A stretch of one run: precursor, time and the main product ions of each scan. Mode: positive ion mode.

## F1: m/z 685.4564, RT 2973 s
productMz <- c(226.9522, 264.2652, 265.2693, 299.0539, 329.2397, 343.2313, 360.3382, 429.0859, 616.5154, 619.3621)
y <- c(46, 100, 59, 50, 74, 46, 39, 61, 48, 44)

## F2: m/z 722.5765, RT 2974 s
productMz <- c(158.9650, 164.0074, 184.0734, 226.9496, 329.2400, 361.2750, 364.2547, 540.4760, 685.4351, 686.4334)
y <- c(22, 27, 64, 27, 20, 33, 21, 30, 100, 25)

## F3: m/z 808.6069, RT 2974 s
productMz <- c(146.9809, 184.0730, 185.0780, 226.9499, 465.2128, 466.2166, 625.5181, 626.5206, 749.5162, 750.5200)
y <- c(29, 100, 6, 6, 9, 6, 20, 10, 26, 15)

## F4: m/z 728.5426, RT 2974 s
productMz <- c(146.9820, 184.0732, 337.2769, 523.4722, 545.4543, 546.4572, 669.4429, 670.4505, 685.4381, 686.4366)
y <- c(100, 63, 11, 15, 37, 17, 53, 13, 34, 36)

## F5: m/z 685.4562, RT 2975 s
productMz <- c(106.9492, 182.0875, 184.0696, 226.9503, 264.2705, 330.2617, 360.0284, 373.0723, 615.4807, 643.5672)
y <- c(29, 30, 32, 100, 82, 30, 32, 36, 36, 30)

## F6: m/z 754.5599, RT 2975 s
productMz <- c(146.9811, 184.0746, 226.9489, 389.3052, 549.4899, 571.4664, 572.4752, 573.4847, 695.4643, 697.4675)
y <- c(100, 45, 17, 16, 19, 57, 25, 19, 57, 28)

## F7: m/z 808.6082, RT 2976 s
productMz <- c(146.9810, 158.9650, 184.0733, 185.0752, 465.2246, 625.5143, 626.5150, 749.5078, 750.5023, 805.5038)
y <- c(33, 7, 100, 15, 10, 26, 14, 19, 9, 7)

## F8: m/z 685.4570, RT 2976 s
productMz <- c(149.0419, 226.9515, 264.2622, 265.2739, 329.2413, 355.0756, 359.0360, 429.0809, 627.4004, 683.4392)
y <- c(53, 100, 78, 64, 69, 64, 53, 69, 64, 51)

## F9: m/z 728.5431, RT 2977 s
productMz <- c(146.9816, 184.0742, 363.2853, 523.4719, 545.4570, 669.4471, 670.4500, 685.4368, 686.4370, 725.5573)
y <- c(100, 74, 16, 13, 37, 57, 23, 42, 15, 18)

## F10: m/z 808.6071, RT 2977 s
productMz <- c(146.9818, 184.0743, 226.9482, 465.2154, 466.2241, 625.5195, 626.5219, 749.5067, 750.5115, 751.5113)
y <- c(40, 100, 11, 13, 10, 30, 13, 19, 10, 11)

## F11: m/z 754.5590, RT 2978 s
productMz <- c(146.9818, 184.0739, 389.3023, 465.2155, 549.4881, 571.4722, 572.4733, 695.4633, 696.4623, 697.4700)
y <- c(100, 11, 15, 19, 16, 34, 19, 42, 20, 14)

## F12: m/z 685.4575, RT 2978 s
productMz <- c(90.9798, 184.0734, 226.9506, 260.0494, 264.2679, 341.0100, 360.0211, 384.2567, 393.3474, 465.3209)
y <- c(39, 28, 61, 31, 100, 38, 31, 28, 28, 32)

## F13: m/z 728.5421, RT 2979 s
productMz <- c(146.9817, 184.0730, 363.2849, 523.4697, 545.4540, 546.4613, 669.4470, 670.4497, 685.4344, 725.5572)
y <- c(100, 70, 14, 18, 41, 21, 30, 14, 22, 12)

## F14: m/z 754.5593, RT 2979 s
productMz <- c(146.9816, 147.9846, 184.0715, 389.3043, 549.4883, 571.4722, 572.4676, 695.4637, 696.4617, 698.5160)
y <- c(100, 11, 20, 16, 18, 42, 20, 33, 24, 10)

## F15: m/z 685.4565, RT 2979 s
productMz <- c(197.8987, 226.9479, 227.9492, 264.2682, 265.2708, 295.0889, 329.2420, 339.2986, 465.2280, 619.5263)
y <- c(25, 100, 23, 54, 32, 25, 22, 24, 30, 49)

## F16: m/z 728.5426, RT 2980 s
productMz <- c(146.9814, 184.0736, 185.0763, 523.4717, 545.4525, 546.4576, 669.4438, 670.4540, 685.4370, 687.4451)
y <- c(100, 58, 16, 25, 62, 16, 38, 32, 33, 18)

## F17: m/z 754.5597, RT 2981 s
productMz <- c(146.9818, 164.0092, 363.2906, 389.3093, 549.4830, 571.4649, 573.4749, 695.4574, 696.4687, 697.4778)
y <- c(100, 12, 12, 12, 30, 52, 19, 50, 12, 17)

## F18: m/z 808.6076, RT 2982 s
productMz <- c(146.9830, 184.0729, 185.0786, 226.9530, 329.2376, 465.2167, 625.5142, 626.5260, 749.5087, 750.5187)
y <- c(37, 100, 12, 14, 9, 12, 27, 16, 27, 21)

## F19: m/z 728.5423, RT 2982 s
productMz <- c(146.9813, 184.0733, 523.4703, 545.4542, 546.4538, 669.4460, 670.4498, 685.4343, 686.4385, 724.5656)
y <- c(100, 42, 27, 32, 19, 51, 12, 25, 14, 13)

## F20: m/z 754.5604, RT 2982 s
productMz <- c(146.9819, 184.0718, 226.9538, 389.2999, 549.4865, 571.4680, 572.4710, 695.4671, 696.4675, 697.4725)
y <- c(100, 15, 15, 16, 12, 43, 16, 45, 19, 16)

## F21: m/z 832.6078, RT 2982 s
productMz <- c(146.9826, 184.0739, 646.4902, 649.5179, 769.4698, 770.4872, 773.5104, 775.5128, 828.5692, 830.5499)
y <- c(75, 49, 27, 63, 33, 36, 100, 30, 34, 32)

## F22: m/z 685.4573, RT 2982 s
productMz <- c(123.0400, 151.1193, 226.9507, 252.2631, 265.2746, 276.9217, 437.2009, 465.2152, 485.3461, 683.5432)
y <- c(39, 35, 100, 30, 71, 41, 30, 58, 30, 38)

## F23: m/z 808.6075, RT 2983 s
productMz <- c(146.9822, 184.0731, 185.0753, 226.9520, 465.2266, 603.5308, 625.5168, 626.5256, 749.5083, 750.5212)
y <- c(39, 100, 12, 10, 13, 8, 23, 15, 24, 20)

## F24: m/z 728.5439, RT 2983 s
productMz <- c(146.9818, 184.0736, 523.4761, 545.4548, 669.4438, 670.4531, 685.4370, 686.4363, 724.5698, 725.5618)
y <- c(100, 58, 29, 65, 65, 14, 51, 18, 12, 21)

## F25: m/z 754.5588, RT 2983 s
productMz <- c(146.9814, 184.0723, 389.2987, 549.4822, 550.4877, 571.4731, 572.4788, 695.4614, 696.4648, 697.4802)
y <- c(100, 24, 21, 28, 16, 61, 24, 49, 49, 15)

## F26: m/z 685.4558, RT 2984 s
productMz <- c(158.9662, 184.0717, 226.9541, 261.2756, 265.2983, 311.1283, 329.2423, 330.2513, 465.2189, 677.0048)
y <- c(47, 100, 91, 63, 60, 49, 58, 86, 81, 58)

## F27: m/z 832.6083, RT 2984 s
productMz <- c(146.9821, 184.0742, 645.4918, 646.4855, 649.5162, 768.5942, 769.4727, 773.5052, 774.5059, 828.5573)
y <- c(77, 85, 31, 50, 100, 29, 26, 90, 41, 26)

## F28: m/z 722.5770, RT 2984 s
productMz <- c(146.9792, 164.0081, 184.0719, 226.9503, 361.2709, 363.2850, 540.4808, 664.4568, 667.4329, 685.4376)
y <- c(51, 42, 61, 27, 30, 28, 27, 31, 27, 100)

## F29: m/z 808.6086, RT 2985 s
productMz <- c(146.9824, 158.9640, 184.0735, 226.9516, 465.2233, 601.1843, 625.5148, 626.5233, 749.5085, 750.5188)
y <- c(21, 5, 100, 12, 12, 6, 16, 8, 38, 11)

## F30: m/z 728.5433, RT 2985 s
productMz <- c(146.9825, 184.0741, 523.4690, 545.4542, 546.4507, 669.4500, 670.4470, 671.4459, 685.4337, 686.4398)
y <- c(100, 52, 28, 60, 13, 46, 19, 21, 16, 17)

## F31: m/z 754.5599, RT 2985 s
productMz <- c(146.9815, 158.9634, 164.9919, 184.0734, 226.9504, 389.3047, 571.4720, 572.4713, 695.4622, 696.4755)
y <- c(100, 16, 14, 21, 21, 31, 32, 29, 27, 26)

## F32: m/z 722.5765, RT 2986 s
productMz <- c(146.9863, 158.9633, 184.0724, 226.9508, 337.2749, 362.2767, 541.4863, 681.4907, 685.4311, 686.4446)
y <- c(32, 25, 89, 42, 33, 24, 33, 33, 100, 27)

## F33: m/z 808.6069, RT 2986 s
productMz <- c(146.9812, 184.0731, 185.0764, 226.9500, 465.2183, 625.5165, 626.5192, 749.5073, 750.5287, 751.5084)
y <- c(21, 100, 12, 13, 18, 20, 13, 30, 10, 15)

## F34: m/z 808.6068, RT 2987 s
productMz <- c(146.9818, 184.0734, 226.9509, 465.2195, 603.5327, 625.5199, 626.5279, 749.5118, 750.5101, 751.5082)
y <- c(24, 100, 12, 13, 8, 13, 8, 23, 21, 7)

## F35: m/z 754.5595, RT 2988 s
productMz <- c(146.9819, 226.9494, 307.3025, 389.3058, 549.4885, 571.4697, 572.4732, 695.4615, 696.4688, 697.4664)
y <- c(100, 16, 15, 19, 22, 44, 27, 58, 24, 16)

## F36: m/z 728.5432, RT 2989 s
productMz <- c(146.9819, 184.0735, 523.4694, 545.4524, 546.4572, 585.4767, 669.4457, 670.4504, 685.4318, 686.4340)
y <- c(100, 63, 31, 56, 37, 13, 28, 34, 28, 14)

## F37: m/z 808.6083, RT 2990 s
productMz <- c(146.9805, 158.9676, 184.0728, 226.9523, 465.2182, 625.5183, 626.5164, 676.5143, 749.5145, 750.5039)
y <- c(37, 14, 100, 19, 15, 17, 10, 9, 16, 16)

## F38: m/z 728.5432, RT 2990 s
productMz <- c(146.9819, 184.0729, 523.4761, 524.4752, 545.4521, 546.4572, 669.4465, 670.4434, 685.4427, 686.4366)
y <- c(100, 85, 17, 18, 36, 14, 37, 13, 18, 17)

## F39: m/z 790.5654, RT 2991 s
productMz <- c(146.9840, 164.0087, 184.0725, 226.9501, 362.9261, 722.5526, 723.5549, 724.5630, 733.5209, 787.6038)
y <- c(23, 20, 94, 24, 16, 100, 40, 14, 17, 12)

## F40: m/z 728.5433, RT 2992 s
productMz <- c(146.9819, 184.0725, 226.9475, 337.2733, 523.4766, 545.4500, 669.4515, 670.4518, 685.4354, 686.4419)
y <- c(100, 53, 14, 13, 13, 23, 33, 13, 13, 15)

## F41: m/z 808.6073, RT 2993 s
productMz <- c(146.9814, 184.0738, 185.0775, 226.9492, 329.2547, 465.2155, 466.2171, 625.5198, 749.5082, 750.5143)
y <- c(26, 100, 9, 23, 9, 17, 9, 13, 17, 12)

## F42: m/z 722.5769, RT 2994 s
productMz <- c(164.0068, 184.0732, 226.9517, 227.9601, 329.2483, 465.2136, 681.4783, 683.4598, 685.4258, 686.4355)
y <- c(39, 47, 100, 22, 24, 28, 23, 20, 20, 28)

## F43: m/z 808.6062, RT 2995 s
productMz <- c(124.9977, 146.9811, 158.9651, 184.0735, 226.9523, 294.9406, 362.9318, 601.1973, 625.5168, 749.5069)
y <- c(11, 26, 16, 100, 39, 8, 10, 10, 15, 21)

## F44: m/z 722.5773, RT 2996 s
productMz <- c(158.9604, 164.0052, 184.0726, 226.9519, 361.2806, 363.2886, 378.8970, 430.9121, 540.4822, 685.4395)
y <- c(23, 32, 59, 100, 28, 39, 29, 27, 65, 24)

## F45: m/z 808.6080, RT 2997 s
productMz <- c(146.9812, 184.0733, 185.0760, 226.9520, 294.9343, 430.9122, 465.2187, 603.5386, 625.5170, 749.5140)
y <- c(29, 100, 14, 24, 10, 17, 7, 7, 15, 16)

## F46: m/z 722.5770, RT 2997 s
productMz <- c(158.9651, 164.0089, 184.0736, 226.9530, 361.2756, 362.9260, 430.9123, 465.2188, 498.9025, 685.4365)
y <- c(65, 53, 78, 100, 45, 28, 39, 29, 33, 30)

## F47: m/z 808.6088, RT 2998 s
productMz <- c(146.9803, 158.9644, 184.0727, 226.9495, 362.9229, 398.2281, 430.9145, 625.5109, 749.5115, 750.5020)
y <- c(18, 18, 100, 29, 20, 8, 16, 12, 14, 10)

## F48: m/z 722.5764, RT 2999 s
productMz <- c(164.0083, 184.0728, 226.9500, 242.9296, 329.2391, 337.2759, 361.2708, 363.2897, 465.2128, 685.4309)
y <- c(34, 42, 100, 42, 30, 26, 36, 24, 22, 45)

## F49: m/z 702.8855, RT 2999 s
productMz <- c(158.9651, 184.0738, 226.9519, 227.9532, 264.2670, 265.2721, 294.9381, 362.9253, 430.9162, 520.5125)
y <- c(11, 28, 100, 4, 19, 7, 7, 29, 6, 4)

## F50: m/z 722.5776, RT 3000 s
productMz <- c(158.9688, 184.0745, 226.9517, 242.9257, 243.9465, 294.9413, 362.9207, 430.9053, 465.2181, 685.4375)
y <- c(19, 18, 100, 23, 19, 16, 28, 21, 15, 17)

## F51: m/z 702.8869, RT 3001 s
productMz <- c(158.9631, 184.0727, 226.9517, 264.2679, 294.9388, 362.9270, 430.9147, 502.5016, 520.5134, 521.5107)
y <- c(13, 22, 100, 17, 6, 23, 7, 5, 3, 4)

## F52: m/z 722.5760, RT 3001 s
productMz <- c(131.0844, 164.0104, 184.0759, 226.9509, 242.9272, 243.9387, 362.9237, 430.9117, 540.4775, 685.4282)
y <- c(19, 19, 20, 100, 17, 18, 26, 29, 25, 17)

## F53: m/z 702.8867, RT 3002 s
productMz <- c(158.9639, 184.0740, 226.9517, 264.2681, 265.2748, 282.2793, 294.9383, 362.9272, 430.9197, 502.4896)
y <- c(15, 22, 100, 22, 6, 4, 10, 23, 8, 4)

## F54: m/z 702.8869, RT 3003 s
productMz <- c(158.9638, 184.0744, 226.9524, 227.9552, 228.9543, 264.2694, 294.9392, 362.9266, 430.9159, 520.5087)
y <- c(15, 13, 100, 5, 3, 15, 13, 30, 10, 3)

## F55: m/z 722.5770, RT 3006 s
productMz <- c(158.9632, 164.0098, 184.0720, 226.9515, 227.9540, 242.9243, 243.9424, 329.2361, 362.9235, 545.4522)
y <- c(14, 17, 20, 100, 20, 32, 31, 16, 42, 18)

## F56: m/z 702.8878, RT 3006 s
productMz <- c(90.9758, 158.9646, 184.0721, 226.9513, 264.2681, 294.9382, 362.9264, 363.9299, 430.9133, 498.8939)
y <- c(4, 9, 16, 100, 11, 10, 31, 4, 10, 5)

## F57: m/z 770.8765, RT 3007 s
productMz <- c(146.9823, 158.9637, 164.0094, 184.0723, 226.9516, 227.9534, 294.9378, 362.9267, 430.9139, 498.8978)
y <- c(4, 10, 12, 9, 100, 6, 12, 51, 33, 6)

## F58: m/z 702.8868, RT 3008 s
productMz <- c(158.9640, 184.0730, 226.9514, 227.9514, 228.9547, 264.2683, 294.9402, 362.9261, 430.9121, 498.8968)
y <- c(15, 14, 100, 3, 3, 8, 7, 25, 8, 2)

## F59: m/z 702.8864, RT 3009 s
productMz <- c(158.9649, 184.0742, 226.9522, 227.9536, 264.2687, 294.9385, 362.9262, 364.9410, 430.9140, 498.9068)
y <- c(9, 11, 100, 4, 8, 10, 23, 2, 8, 3)

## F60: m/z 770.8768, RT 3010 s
productMz <- c(158.9640, 164.0091, 184.0746, 226.9509, 227.9541, 294.9402, 362.9258, 363.9309, 430.9145, 498.8978)
y <- c(10, 10, 8, 100, 7, 9, 48, 4, 24, 6)

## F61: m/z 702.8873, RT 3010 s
productMz <- c(158.9631, 184.0710, 226.9518, 227.9544, 264.2673, 294.9389, 295.9401, 362.9267, 363.9323, 430.9132)
y <- c(13, 13, 100, 5, 4, 14, 3, 37, 3, 18)

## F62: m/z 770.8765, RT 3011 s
productMz <- c(120.9668, 158.9650, 164.0076, 184.0717, 226.9514, 227.9575, 294.9371, 362.9268, 430.9155, 498.8947)
y <- c(4, 5, 10, 8, 100, 4, 14, 48, 33, 4)

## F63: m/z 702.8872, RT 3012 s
productMz <- c(158.9632, 184.0728, 226.9516, 227.9541, 264.2694, 282.2766, 294.9373, 362.9270, 363.9264, 430.9115)
y <- c(13, 7, 100, 5, 5, 3, 9, 28, 3, 12)

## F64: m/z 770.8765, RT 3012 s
productMz <- c(158.9631, 164.0088, 184.0730, 226.9516, 227.9548, 294.9361, 362.9270, 363.9294, 430.9138, 498.9054)
y <- c(15, 8, 7, 100, 6, 20, 48, 5, 34, 8)

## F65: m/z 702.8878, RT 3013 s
productMz <- c(158.9642, 184.0738, 226.9516, 227.9538, 228.9572, 264.2657, 294.9372, 362.9267, 363.9336, 430.9122)
y <- c(16, 7, 100, 8, 4, 6, 8, 30, 4, 14)

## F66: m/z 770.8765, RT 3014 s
productMz <- c(158.9635, 164.0068, 184.0730, 226.9513, 227.9556, 294.9393, 362.9259, 430.9133, 498.8988, 566.8842)
y <- c(17, 6, 7, 100, 5, 16, 64, 39, 7, 5)

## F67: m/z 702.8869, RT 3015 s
productMz <- c(158.9633, 184.0748, 226.9511, 227.9534, 264.2677, 294.9386, 362.9253, 430.9156)
y <- c(11, 4, 100, 6, 3, 7, 20, 11)

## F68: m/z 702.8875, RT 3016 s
productMz <- c(158.9639, 184.0727, 226.9511, 227.9544, 294.9364, 362.9247, 363.9265, 430.9113)
y <- c(11, 5, 100, 6, 11, 24, 3, 10)

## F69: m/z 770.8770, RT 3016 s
productMz <- c(158.9638, 164.0063, 184.0732, 226.9506, 227.9545, 294.9352, 362.9247, 430.9115, 498.8936, 566.8848)
y <- c(14, 9, 5, 100, 4, 11, 42, 33, 4, 5)

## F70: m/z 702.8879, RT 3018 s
productMz <- c(158.9633, 184.0721, 226.9507, 227.9552, 228.9525, 294.9375, 362.9245, 363.9282, 430.9131, 498.8993)
y <- c(11, 4, 100, 6, 3, 10, 27, 2, 13, 4)

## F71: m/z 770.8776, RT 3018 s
productMz <- c(158.9627, 164.0069, 226.9508, 227.9523, 294.9380, 362.9250, 363.9292, 430.9126, 498.9046, 566.8838)
y <- c(16, 9, 100, 6, 13, 58, 5, 37, 6, 5)

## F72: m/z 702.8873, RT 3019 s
productMz <- c(158.9630, 184.0734, 226.9509, 227.9548, 228.9544, 294.9387, 362.9255, 430.9146)
y <- c(11, 5, 100, 4, 2, 8, 21, 9)

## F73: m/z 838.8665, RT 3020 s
productMz <- c(158.9632, 226.9509, 242.9235, 294.9368, 362.9253, 363.9262, 430.9136, 431.9178, 498.9004, 566.8871)
y <- c(28, 100, 5, 24, 94, 6, 100, 7, 35, 12)

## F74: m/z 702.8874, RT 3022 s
productMz <- c(90.9773, 158.9647, 184.0722, 226.9519, 227.9550, 294.9380, 362.9270, 363.9277, 430.9170, 498.8986)
y <- c(2, 12, 5, 100, 2, 12, 28, 4, 13, 2)

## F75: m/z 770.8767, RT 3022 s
productMz <- c(158.9639, 164.0092, 184.0739, 226.9526, 227.9561, 294.9397, 362.9262, 430.9129, 431.9238, 498.9030)
y <- c(12, 6, 6, 100, 6, 16, 68, 37, 5, 9)

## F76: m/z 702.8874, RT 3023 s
productMz <- c(158.9638, 184.0730, 226.9514, 227.9551, 294.9384, 362.9257, 363.9281, 430.9137)
y <- c(12, 4, 100, 4, 7, 33, 2, 7)

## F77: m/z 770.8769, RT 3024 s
productMz <- c(158.9638, 164.0078, 184.0737, 226.9516, 227.9542, 294.9387, 362.9268, 363.9305, 430.9135, 498.8985)
y <- c(13, 9, 13, 100, 8, 12, 58, 5, 34, 5)

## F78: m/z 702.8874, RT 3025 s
productMz <- c(158.9648, 184.0733, 226.9515, 227.9548, 294.9381, 362.9273, 363.9289, 430.9134, 498.8933)
y <- c(11, 11, 100, 6, 6, 25, 2, 12, 2)

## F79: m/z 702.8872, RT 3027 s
productMz <- c(158.9645, 184.0728, 226.9517, 227.9568, 228.9524, 264.2657, 294.9390, 362.9290, 363.9324, 430.9142)
y <- c(17, 14, 100, 5, 3, 2, 7, 25, 2, 8)

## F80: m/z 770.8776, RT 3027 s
productMz <- c(146.9784, 158.9642, 164.0079, 184.0722, 226.9527, 294.9412, 362.9281, 363.9293, 430.9155, 498.8993)
y <- c(6, 11, 20, 19, 100, 13, 53, 7, 44, 5)

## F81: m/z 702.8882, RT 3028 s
productMz <- c(158.9634, 184.0742, 226.9515, 227.9532, 242.9251, 294.9381, 362.9276, 420.8904, 430.9153, 566.8984)
y <- c(10, 15, 100, 6, 2, 15, 28, 2, 8, 3)

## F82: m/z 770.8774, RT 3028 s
productMz <- c(158.9640, 164.0077, 184.0730, 226.9515, 242.9297, 294.9372, 362.9292, 363.9299, 430.9155, 498.9009)
y <- c(25, 32, 22, 100, 8, 19, 61, 9, 43, 10)

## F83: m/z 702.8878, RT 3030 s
productMz <- c(158.9660, 184.0735, 226.9516, 227.9549, 228.9579, 264.2674, 294.9410, 362.9257, 363.9255, 430.9135)
y <- c(14, 31, 100, 4, 4, 5, 13, 24, 5, 8)

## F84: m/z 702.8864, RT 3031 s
productMz <- c(158.9623, 184.0723, 226.9508, 227.9524, 242.9308, 264.2650, 282.2807, 294.9394, 362.9251, 430.9134)
y <- c(14, 37, 100, 4, 4, 4, 3, 8, 31, 15)

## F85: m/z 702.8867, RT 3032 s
productMz <- c(158.9633, 184.0726, 185.0755, 226.9509, 227.9571, 264.2690, 294.9395, 362.9260, 363.9270, 430.9116)
y <- c(11, 31, 4, 100, 6, 3, 6, 20, 4, 10)

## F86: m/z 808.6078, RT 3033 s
productMz <- c(146.9818, 158.9628, 184.0722, 226.9486, 362.9228, 430.9157, 625.5096, 626.5078, 749.5120, 750.5052)
y <- c(14, 12, 100, 30, 16, 11, 12, 7, 21, 9)

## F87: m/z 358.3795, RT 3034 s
productMz <- c(90.0831, 102.0898, 104.0678, 106.0867, 107.0914, 214.2140, 296.3265, 319.0711, 340.3568, 341.3612)
y <- c(15, 15, 15, 93, 15, 15, 35, 13, 100, 55)

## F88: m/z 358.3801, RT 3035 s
productMz <- c(102.0908, 106.0856, 288.0800, 293.1248, 296.3264, 314.3389, 326.0586, 340.3571, 341.3593, 342.3621)
y <- c(54, 54, 9, 9, 20, 12, 9, 100, 33, 17)

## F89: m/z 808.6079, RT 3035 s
productMz <- c(146.9823, 158.9648, 184.0733, 226.9518, 430.9108, 625.5170, 626.4999, 740.5381, 749.5075, 751.5330)
y <- c(18, 10, 100, 11, 9, 11, 6, 5, 11, 6)

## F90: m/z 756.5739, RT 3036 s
productMz <- c(146.9809, 184.0732, 226.9504, 571.4639, 572.4720, 573.4827, 695.4630, 697.4727, 698.4816, 754.5386)
y <- c(86, 100, 24, 27, 15, 19, 19, 32, 15, 41)

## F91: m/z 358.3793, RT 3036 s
productMz <- c(102.0913, 106.0868, 108.0912, 123.1214, 124.1228, 220.9467, 261.1562, 333.1763, 340.3589, 341.3637)
y <- c(29, 61, 13, 13, 15, 17, 15, 18, 100, 46)

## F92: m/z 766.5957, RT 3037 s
productMz <- c(146.9825, 158.9630, 164.0084, 184.0736, 226.9508, 362.9272, 430.9159, 561.5301, 627.5314, 707.4981)
y <- c(30, 14, 60, 100, 67, 35, 22, 17, 10, 35)

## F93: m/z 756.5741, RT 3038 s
productMz <- c(146.9817, 184.0731, 226.9513, 571.4724, 573.4822, 695.4574, 696.4643, 697.4718, 698.4830, 754.5350)
y <- c(100, 81, 12, 17, 16, 11, 9, 27, 14, 20)

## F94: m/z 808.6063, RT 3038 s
productMz <- c(104.1068, 146.9818, 184.0730, 185.0749, 226.9521, 264.2679, 362.9257, 430.9141, 625.5148, 749.5097)
y <- c(3, 13, 100, 4, 13, 5, 5, 3, 6, 13)

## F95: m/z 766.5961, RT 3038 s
productMz <- c(146.9823, 158.9642, 164.0085, 184.0730, 185.0772, 226.9511, 362.9253, 430.9164, 707.4913, 708.5085)
y <- c(19, 9, 37, 100, 8, 85, 31, 17, 31, 16)

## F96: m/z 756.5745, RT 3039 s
productMz <- c(146.9812, 184.0734, 226.9498, 551.5021, 571.4700, 573.4852, 695.4601, 697.4772, 698.4838, 754.5318)
y <- c(74, 100, 14, 10, 12, 13, 8, 28, 20, 8)

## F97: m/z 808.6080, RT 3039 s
productMz <- c(146.9814, 184.0735, 185.0754, 226.9509, 362.9240, 387.2896, 430.9222, 625.5176, 749.5040, 750.5082)
y <- c(12, 100, 6, 14, 5, 5, 5, 4, 10, 6)

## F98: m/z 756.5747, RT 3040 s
productMz <- c(146.9814, 184.0732, 226.9483, 362.9262, 551.5039, 571.4701, 573.4838, 574.4902, 697.4793, 698.4798)
y <- c(44, 100, 12, 9, 11, 13, 22, 12, 24, 13)

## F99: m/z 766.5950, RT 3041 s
productMz <- c(120.9656, 146.9812, 164.0093, 184.0733, 226.9512, 362.9275, 430.9171, 561.5239, 707.4972, 708.5051)
y <- c(10, 7, 27, 100, 40, 16, 14, 10, 11, 7)

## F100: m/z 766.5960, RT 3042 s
productMz <- c(146.9804, 164.0097, 184.0734, 185.0794, 226.9516, 362.9275, 430.9138, 627.5314, 707.4986, 708.4989)
y <- c(13, 37, 100, 11, 45, 19, 7, 12, 29, 8)

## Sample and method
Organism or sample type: Homo sapiens
Instrument: maXis
Material: sputum
Clinical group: cystic fibrosis
Method: maXis instrument, HPLC
Study: CF sputum HPLC CF v non-CF maxis
MassIVE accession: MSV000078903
